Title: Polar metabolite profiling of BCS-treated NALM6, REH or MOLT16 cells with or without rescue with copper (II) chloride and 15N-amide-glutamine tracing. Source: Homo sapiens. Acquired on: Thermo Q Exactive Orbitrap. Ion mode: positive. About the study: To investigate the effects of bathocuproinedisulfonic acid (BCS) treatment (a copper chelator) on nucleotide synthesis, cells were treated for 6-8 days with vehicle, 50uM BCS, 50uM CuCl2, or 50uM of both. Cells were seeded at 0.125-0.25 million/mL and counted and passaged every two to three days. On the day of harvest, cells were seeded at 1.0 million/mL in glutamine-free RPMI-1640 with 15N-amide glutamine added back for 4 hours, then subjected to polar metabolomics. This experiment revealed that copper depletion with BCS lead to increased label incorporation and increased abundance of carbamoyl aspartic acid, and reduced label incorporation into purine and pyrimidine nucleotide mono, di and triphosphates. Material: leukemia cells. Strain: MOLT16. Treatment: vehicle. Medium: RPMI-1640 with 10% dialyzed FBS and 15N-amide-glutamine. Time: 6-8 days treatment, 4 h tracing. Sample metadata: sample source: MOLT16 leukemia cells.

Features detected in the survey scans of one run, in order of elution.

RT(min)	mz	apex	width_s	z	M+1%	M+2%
11.72	410.091	9.2e4	27	-	-	-
11.72	410.139	9.1e4	21	-	-	-
11.72	512.136	8.9e4	39	-	-	-
11.72	395.109	6.1e4	10	-	-	-
11.75	231.061	8.4e5	48	1	11	-
11.75	302.097	2.7e5	15	-	-	-
11.75	405.074	2.3e5	18	-	-	-
11.75	274.066	2.0e5	10	-	-	-
11.75	467.114	1.8e5	77	-	-	-
11.75	449.034	9.2e4	7	-	-	-
11.75	450.087	8.1e4	81	-	-	-
11.77	383.092	7.4e5	39	1	15	-
11.77	386.079	4.9e5	13	-	-	-
11.77	174.998	3.7e5	24	-	-	-
11.77	191.038	2.6e5	45	-	-	-
11.77	211.019	2.5e5	22	-	-	-
11.77	740.008	2.2e5	15	1	40	-
11.77	255.008	1.8e5	25	-	-	-
11.77	444.078	1.4e5	10	-	-	-
11.77	332.044	1.2e5	16	-	-	-
11.77	268.066	1.2e5	22	-	-	-
11.77	445.038	1.2e5	13	-	-	-
11.77	507.109	1.0e5	21	-	-	-
11.77	457.072	1.0e5	13	-	-	-
11.77	761.986	8.6e4	9	-	-	-
11.77	179.045	7.0e4	16	-	-	-
11.77	223.092	6.5e4	9	-	-	-
11.80	348.075	8.2e5	15	-	-	-
11.80	320.107	3.8e5	15	-	-	-
11.80	613.155	2.4e5	15	-	-	-
11.80	172.024	2.3e5	40	-	-	-
11.80	238.038	1.8e5	13	-	-	-
11.80	336.999	1.8e5	12	-	-	-
11.80	193.009	1.3e5	24	-	-	-
11.80	443.094	1.3e5	15	-	-	-
11.80	448.050	1.1e5	9	-	-	-
11.80	467.008	9.5e4	9	-	-	-
11.80	525.120	8.7e4	18	-	-	-
11.80	446.092	8.4e4	13	-	-	-
11.80	451.049	8.4e4	9	-	-	-
11.80	272.087	8.2e4	10	-	-	-
11.80	472.129	7.9e4	18	-	-	-
11.80	462.054	7.5e4	7	-	-	-
11.80	432.075	6.7e4	40	-	-	-
11.80	171.040	6.3e4	31	-	-	-
11.82	369.052	4.7e5	30	-	-	-
11.82	319.076	4.6e5	19	1	14	-
11.82	220.093	4.6e5	15	-	-	-
11.82	233.026	3.8e5	12	-	-	-
11.82	249.108	2.9e5	4	-	-	-
11.82	360.052	2.9e5	27	-	-	-
11.82	231.097	2.6e5	6	-	-	-
11.82	258.109	2.4e5	6	-	-	-
11.82	598.000	2.2e5	22	-	-	-
11.82	301.065	1.7e5	18	-	-	-
11.82	274.103	1.7e5	6	-	-	-
11.82	354.102	1.2e5	25	-	-	-
11.82	487.028	9.6e4	16	-	-	-
11.82	178.123	8.5e4	42	-	-	-
11.82	209.056	8.0e4	13	-	-	-
11.82	211.036	7.7e4	18	-	-	-
11.82	143.082	7.6e4	28	-	-	-
11.82	616.159	7.3e4	12	-	-	-
11.82	540.132	7.3e4	13	-	-	-
11.82	230.113	6.8e4	22	-	-	-
11.82	385.027	6.8e4	15	-	-	-
11.85	147.029	7.1e5	45	-	-	-
11.85	240.050	2.2e5	13	-	-	-
11.85	261.071	1.5e5	15	-	-	-
11.85	266.026	1.2e5	12	-	-	-
11.85	302.061	9.6e4	13	-	-	-
11.85	264.082	8.8e4	6	-	-	-
11.85	126.019	8.1e4	36	-	-	-
11.85	202.119	7.9e4	19	-	-	-
11.85	326.071	7.4e4	30	-	-	-
11.85	128.071	7.3e4	41	-	-	-
11.85	180.175	6.7e4	417	-	-	-
11.87	619.163	9.3e5	15	1	22	9
11.87	244.045	7.7e5	13	1	11	-
11.87	443.051	5.2e5	12	1	25	-
11.87	162.040	3.0e5	65	-	-	-
11.87	129.018	2.3e5	43	-	-	-
11.87	289.066	2.1e5	25	-	-	-
11.87	323.045	1.6e5	12	-	-	-
11.87	355.097	1.4e5	16	-	-	-
11.87	315.066	1.2e5	13	-	-	-
11.87	485.124	1.1e5	25	-	-	-
11.87	289.102	1.0e5	13	-	-	-
11.87	194.030	9.6e4	12	-	-	-
11.87	196.061	7.6e4	28	-	-	-
11.87	460.078	7.6e4	10	-	-	-
11.87	217.045	7.4e4	10	-	-	-
11.87	349.058	7.3e4	12	-	-	-
11.87	697.050	7.1e4	9	-	-	-
11.87	324.997	6.5e4	7	-	-	-
11.90	465.033	2.7e5	13	1	25	-
11.90	506.078	2.2e5	18	-	-	-
11.90	165.051	1.9e5	15	-	-	-
11.90	577.096	1.3e5	16	-	-	-
11.90	398.091	1.3e5	111	-	-	-
11.90	226.035	1.2e5	13	-	-	-
11.90	641.147	9.2e4	15	-	-	-
11.90	124.025	8.6e4	10	-	-	-
11.90	157.989	6.7e4	7	-	-	-
11.90	214.180	6.3e4	369	-	-	-
11.90	263.050	6.2e4	10	-	-	-
11.92	164.067	9.4e5	18	-	-	-
11.92	236.051	2.7e5	15	-	-	-
11.92	265.066	2.5e5	18	-	-	-
11.92	337.075	2.2e5	114	-	-	-
11.92	269.037	2.1e5	19	-	-	-
11.92	213.036	1.8e5	13	-	-	-
11.92	404.022	1.5e5	40	-	-	-
11.92	200.041	1.3e5	16	-	-	-
11.92	274.040	1.1e5	13	-	-	-
11.92	156.991	9.5e4	9	-	-	-
11.92	141.051	9.0e4	18	-	-	-
11.92	211.003	9.0e4	10	-	-	-
11.92	344.990	7.9e4	13	-	-	-
11.92	136.040	7.9e4	27	-	-	-
11.92	481.008	7.6e4	7	-	-	-
11.92	259.092	7.4e4	13	-	-	-
11.92	153.998	6.2e4	7	-	-	-
11.94	144.066	4.5e5	56	-	-	-
11.94	176.103	3.4e5	107	-	-	-
11.94	82.014	2.3e5	16	-	-	-
11.94	166.065	1.4e5	19	-	-	-
11.94	203.150	1.0e5	21	-	-	-
11.94	172.061	9.5e4	25	-	-	-
11.94	287.048	7.2e4	16	-	-	-
11.97	164.103	6.7e5	38	-	-	-
11.97	126.055	4.8e5	47	-	-	-
11.97	208.093	1.4e5	24	-	-	-
11.97	249.107	1.3e5	4	-	-	-
11.97	590.089	7.3e4	10	-	-	-
11.99	319.065	2.9e5	105	-	-	-
11.99	411.123	9.4e4	22	-	-	-
12.02	746.096	1.0e5	30	-	-	-
12.02	505.080	7.7e4	6	-	-	-
12.04	344.058	2.6e5	22	-	-	-
12.04	245.076	2.1e5	15	-	-	-
12.04	428.082	1.6e5	35	-	-	-
12.04	375.222	9.8e4	14	-	-	-
12.04	124.042	9.0e4	13	-	-	-
12.04	162.051	8.1e4	21	-	-	-
12.04	376.086	6.7e4	18	-	-	-
12.04	360.032	6.6e4	18	-	-	-
12.04	308.108	6.4e4	17	-	-	-
12.04	410.030	6.2e4	8	-	-	-
12.07	184.108	3.7e5	119	-	-	-
12.07	249.071	2.3e5	15	-	-	-
12.07	603.142	2.1e5	20	1	28	-
12.07	190.119	1.8e5	51	-	-	-
12.07	333.055	1.0e5	20	-	-	-
12.07	410.072	8.9e4	48	-	-	-
12.07	115.039	6.8e4	47	-	-	-
12.09	181.090	4.3e5	62	1	19	-
12.15	475.082	3.5e5	43	1	23	-
12.15	442.072	1.4e5	15	-	-	-
12.17	142.939	1.7e5	17	-	-	-
12.17	364.050	1.3e5	18	-	-	-
12.17	164.921	8.1e4	17	-	-	-
12.17	290.050	7.2e4	36	-	-	-
12.17	201.040	7.0e4	15	-	-	-
12.17	497.065	6.6e4	36	-	-	-
12.20	506.945	7.4e5	17	1	35	22
12.20	547.973	6.7e5	17	1	39	19
12.20	485.972	3.5e5	17	1	22	-
12.20	386.080	2.5e5	15	-	-	-
12.20	505.095	1.5e5	18	-	-	-
12.20	716.980	1.1e5	15	1	52	-
12.20	528.942	1.1e5	26	-	-	-
12.22	425.082	6.5e4	23	-	-	-
12.25	613.122	7.1e5	18	1	27	8
12.25	444.031	2.4e5	26	-	-	-
12.25	523.972	2.4e5	18	1	37	17
12.25	264.082	9.1e4	23	-	-	-
12.25	528.927	7.8e4	20	-	-	-
12.25	97.029	7.5e4	17	-	-	-
12.25	491.078	7.0e4	30	-	-	-
12.25	97.027	6.0e4	12	-	-	-
12.27	320.060	6.7e5	15	1	11	-
12.27	384.076	5.6e5	33	1	13	-
12.27	337.134	1.9e5	29	-	-	-
12.27	401.102	1.6e5	18	-	-	-
12.27	389.031	1.6e5	20	-	-	-
12.27	284.059	1.1e5	74	-	-	-
12.27	635.105	1.0e5	21	-	-	-
12.27	370.096	6.5e4	29	-	-	-
12.30	406.058	2.7e5	57	-	-	-
12.30	245.040	1.7e5	17	-	-	-
12.30	305.060	1.2e5	15	-	-	-
12.32	261.992	7.4e4	14	-	-	-
12.35	417.969	7.3e4	17	-	-	-
12.35	267.022	7.1e4	14	-	-	-
12.35	303.045	6.1e4	18	-	-	-
12.37	215.016	2.4e5	17	-	-	-
12.40	341.002	1.4e5	24	-	-	-
12.40	297.055	7.6e4	18	-	-	-
12.42	322.991	2.9e5	20	-	-	-
12.42	385.048	1.4e5	14	-	-	-
12.42	396.076	1.4e5	32	-	-	-
12.42	606.085	1.0e5	15	-	-	-
12.42	474.099	9.9e4	15	-	-	-
12.42	298.186	6.5e4	23	-	-	-
12.45	362.082	5.8e5	15	1	13	-
12.47	501.097	1.3e5	17	-	-	-
12.47	384.064	1.1e5	14	-	-	-
12.50	461.103	3.5e5	15	1	19	-
12.50	507.055	1.9e5	26	-	-	-
12.50	256.045	6.7e4	15	-	-	-
12.52	483.991	9.1e5	18	1	21	-
12.52	505.959	4.9e5	21	1	48	25
12.52	546.989	8.8e4	20	-	-	-
12.52	529.038	8.8e4	32	-	-	-
12.52	527.941	8.4e4	24	-	-	-
12.57	302.242	9.4e4	194	-	-	-
12.57	292.987	8.1e4	17	-	-	-
12.60	266.050	1.4e5	17	-	-	-
12.60	342.042	1.4e5	17	-	-	-
12.62	271.005	1.5e5	14	-	-	-
12.62	249.024	1.0e5	15	-	-	-
12.62	400.087	1.0e5	17	-	-	-
12.62	335.071	8.0e4	20	-	-	-
12.62	286.979	7.5e4	15	-	-	-
12.67	361.039	3.8e5	18	-	-	-
12.67	383.021	3.7e5	17	1	20	-
12.67	248.040	2.8e5	14	-	-	-
12.67	378.065	2.0e5	21	1	15	-
12.67	507.110	1.2e5	42	-	-	-
12.67	306.092	1.1e5	12	-	-	-
12.67	398.994	7.9e4	17	-	-	-
12.67	423.123	6.8e4	17	-	-	-
12.70	359.057	3.1e5	69	-	-	-
12.70	403.060	2.1e5	15	-	-	-
12.70	493.094	1.6e5	54	1	20	-
12.70	392.081	1.2e5	17	-	-	-
12.70	280.113	1.2e5	14	-	-	-
12.70	328.074	1.2e5	12	-	-	-
12.70	343.026	8.9e4	23	-	-	-
12.70	601.126	7.8e4	23	-	-	-
12.70	370.075	6.5e4	17	-	-	-
12.70	306.044	6.4e4	33	-	-	-
12.70	244.968	6.1e4	18	-	-	-
12.72	284.991	1.7e5	18	-	-	-
12.72	425.043	1.2e5	14	-	-	-
12.72	259.938	1.1e5	20	-	-	-
12.72	232.042	6.5e4	39	-	-	-
12.72	414.063	6.4e4	17	-	-	-
12.72	376.047	6.2e4	39	-	-	-
12.75	189.160	4.3e5	21	-	-	-
12.75	407.042	3.4e5	32	1	18	-
12.75	234.077	1.4e5	23	-	-	-
12.75	304.022	1.3e5	20	-	-	-
12.75	320.000	1.2e5	18	-	-	-
12.75	483.973	8.5e4	15	-	-	-
12.77	243.964	8.7e5	18	-	-	-
12.77	402.086	3.4e5	32	1	16	-
12.77	424.101	2.2e5	14	1	18	-
12.77	345.048	1.1e5	20	-	-	-
12.77	362.036	7.7e4	17	-	-	-
12.80	464.940	1.6e5	18	-	-	-
12.82	480.098	3.6e5	18	1	21	-
12.82	485.053	2.1e5	17	1	20	-
12.82	463.071	1.5e5	18	-	-	-
12.85	333.092	1.8e5	15	-	-	-
12.85	321.044	1.2e5	29	-	-	-
12.85	397.087	7.4e4	21	-	-	-
12.88	369.248	1.3e5	24	-	-	-
12.88	510.121	1.0e5	17	-	-	-
12.88	549.133	6.4e4	41	-	-	-
12.90	116.071	8.6e5	18	1	6	-
12.90	334.076	2.4e5	14	-	-	-
12.93	115.087	2.4e5	18	-	-	-
12.95	710.360	6.4e4	20	-	-	-
12.98	511.092	6.1e4	32	-	-	-
13.00	377.081	9.7e4	24	-	-	-
13.00	446.093	7.1e4	24	-	-	-
13.03	184.944	1.4e5	30	-	-	-
13.03	536.007	1.3e5	24	-	-	-
13.05	162.962	2.5e5	29	-	-	-
13.05	180.972	1.2e5	24	-	-	-
13.08	253.103	3.6e5	29	-	-	-
13.08	223.020	6.2e4	26	-	-	-
13.13	339.054	1.2e5	15	-	-	-
13.18	317.049	1.3e5	15	-	-	-
13.18	171.029	9.2e4	17	-	-	-
13.20	345.044	6.9e5	15	1	14	-
13.20	401.010	5.9e5	17	1	15	7
13.20	545.966	4.7e5	21	1	30	21
13.20	407.019	1.8e5	17	1	16	-
13.20	563.976	1.6e5	21	1	28	17
13.20	386.071	1.4e5	18	-	-	-
13.20	482.114	1.2e5	15	-	-	-
13.20	327.033	1.1e5	14	-	-	-
13.20	421.108	7.4e4	15	-	-	-
13.20	153.018	7.3e4	15	-	-	-
13.20	598.068	6.6e4	14	-	-	-
13.23	586.993	2.3e5	20	1	35	22
13.23	567.945	1.2e5	24	1	29	28
13.23	562.992	1.1e5	20	-	-	-
13.23	278.134	8.6e4	37	-	-	-
13.23	358.076	7.8e4	17	-	-	-
13.23	405.008	7.2e4	12	-	-	-
13.23	243.157	6.7e4	17	-	-	-
13.28	249.108	1.5e5	12	-	-	-
13.28	231.097	1.3e5	8	-	-	-
13.28	286.055	1.2e5	15	-	-	-
13.28	385.060	7.3e4	15	-	-	-
13.28	203.067	6.1e4	15	-	-	-
13.28	988.525	6.0e4	21	-	-	-
13.31	347.071	9.5e5	15	1	11	-
13.31	369.052	3.0e5	14	1	14	-
13.31	152.057	1.2e5	82	-	-	-
13.31	513.120	7.5e4	20	-	-	-
13.31	621.189	6.1e4	64	-	-	-
13.33	161.129	2.5e5	24	-	-	-
13.33	368.081	1.2e5	20	-	-	-
13.36	518.074	6.4e4	17	-	-	-
13.38	144.102	1.4e5	24	-	-	-
13.38	373.036	1.0e5	18	-	-	-
13.41	520.105	5.4e5	21	1	23	-
13.41	542.086	9.6e4	15	-	-	-
13.46	331.028	1.3e5	18	-	-	-
13.48	366.065	7.8e5	20	1	14	-
13.48	393.003	1.2e5	18	-	-	-
13.48	525.084	1.0e5	23	-	-	-
13.51	371.021	4.9e5	18	1	15	-
13.51	348.055	1.7e5	20	-	-	-
13.51	386.995	6.7e4	15	-	-	-
13.54	370.036	8.1e4	17	-	-	-
13.54	993.303	6.2e4	18	-	-	-
13.64	709.787	9.4e4	93	-	-	-
13.64	301.054	6.4e4	17	-	-	-
13.66	474.085	1.7e5	52	1	20	-
13.69	119.090	6.4e4	421	-	-	-
13.69	382.060	6.1e4	26	-	-	-
13.71	621.149	9.3e4	26	-	-	-
13.74	234.982	2.5e5	15	-	-	-
13.74	172.982	1.0e5	23	-	-	-
13.74	256.964	7.3e4	15	-	-	-
13.77	320.107	7.9e4	20	-	-	-
13.84	539.100	8.2e4	18	-	-	-
13.84	477.099	6.4e4	20	-	-	-
13.87	347.071	4.1e5	15	1	14	-
13.89	369.052	1.1e5	17	-	-	-
13.94	367.133	7.1e5	15	1	15	-
13.94	388.021	1.8e5	15	-	-	-
13.94	286.055	1.6e5	15	-	-	-
13.97	360.032	9.4e5	12	1	14	7
13.97	304.065	6.6e5	12	1	14	-
13.97	366.039	5.8e5	15	1	13	-
13.97	665.127	5.1e5	9	1	24	6
13.97	203.103	3.5e5	55	-	-	-
13.97	194.045	2.4e5	12	-	-	-
13.97	212.056	1.5e5	14	-	-	-
13.97	258.060	1.3e5	12	-	-	-
13.97	190.050	1.1e5	504	-	-	-
13.97	382.013	1.0e5	12	-	-	-
13.97	468.181	8.8e4	11	-	-	-
13.97	407.054	6.8e4	17	-	-	-
13.97	464.004	6.5e4	14	-	-	-
13.99	246.181	6.2e5	21	1	12	-
13.99	276.070	2.6e5	12	-	-	-
13.99	403.047	1.1e5	21	-	-	-
13.99	687.106	8.9e4	9	-	-	-
13.99	385.071	8.5e4	17	1	37	-
13.99	188.176	7.8e4	98	-	-	-
13.99	993.302	6.1e4	28	-	-	-
14.02	710.073	1.4e5	15	-	-	-
14.02	476.196	8.9e4	14	-	-	-
14.02	128.107	7.3e4	441	-	-	-
14.04	714.890	6.5e4	26	-	-	-
14.07	154.124	2.3e5	21	-	-	-
14.07	129.102	1.4e5	29	-	-	-
14.07	90.095	1.2e5	21	-	-	-
14.07	147.077	7.7e4	38	-	-	-
14.10	113.108	2.2e5	264	-	-	-
14.10	177.109	1.8e5	17	-	-	-
14.10	136.100	1.3e5	20	-	-	-
14.10	84.081	1.2e5	21	-	-	-
14.10	154.130	7.7e4	18	-	-	-
14.10	443.094	6.9e4	21	-	-	-
14.12	199.091	1.8e5	20	-	-	-
14.12	137.117	1.2e5	21	-	-	-
14.12	191.077	1.2e5	20	-	-	-
14.12	169.095	8.3e4	17	-	-	-
14.12	993.504	7.6e4	49	-	-	-
14.15	157.170	3.4e5	124	1	12	-
14.20	266.172	7.4e4	66	-	-	-
14.20	419.081	6.2e4	67	-	-	-
14.22	507.055	1.0e5	23	-	-	-
14.43	70.065	1.7e5	8	-	-	-
14.48	366.065	2.7e5	17	1	12	-
14.48	371.021	1.7e5	20	-	-	-
14.48	709.931	1.4e5	79	-	-	-
14.48	248.123	7.5e4	107	-	-	-
14.50	175.111	4.1e5	14	-	-	-
14.50	175.108	1.7e5	14	-	-	-
14.50	185.118	1.1e5	11	-	-	-
